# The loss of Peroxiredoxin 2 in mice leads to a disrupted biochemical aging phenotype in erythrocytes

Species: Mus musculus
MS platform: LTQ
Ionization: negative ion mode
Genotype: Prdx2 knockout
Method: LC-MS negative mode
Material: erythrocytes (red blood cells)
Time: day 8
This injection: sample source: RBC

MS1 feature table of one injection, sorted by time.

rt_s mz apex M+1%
352 400.5 6.9e3 -
352 902.7 6.8e3 -
352 128.2 6.8e3 -
352 356.1 6.5e3 -
352 217.0 6.3e3 -
352 809.4 6.3e3 -
352 784.5 5.6e3 -
352 908.5 4.7e3 -
352 703.6 4.6e3 -
352 841.7 4.3e3 -
352 823.8 4.0e3 -
352 554.7 3.7e3 -
352 891.6 3.5e3 -
352 399.1 1.3e4 -
352 665.7 1.0e4 -
352 436.4 8.2e3 -
352 619.9 8.0e3 -
352 706.5 6.3e3 -
352 291.3 6.2e3 -
352 441.2 5.7e3 -
352 369.3 5.2e3 -
352 898.7 4.5e3 -
352 260.1 3.0e3 -
352 637.3 1.5e4 -
352 633.8 1.3e4 -
352 680.8 9.8e3 -
352 197.2 9.6e3 -
352 464.0 9.3e3 -
352 258.4 8.0e3 -
352 678.4 6.4e3 -
352 408.4 4.5e3 -
352 564.8 2.8e3 -
353 233.2 1.1e4 -
353 452.5 8.0e3 -
353 379.4 6.9e3 -
353 411.3 5.9e3 -
353 750.5 5.5e3 -
353 901.0 4.6e3 -
353 902.0 4.3e3 -
353 429.7 3.2e3 -
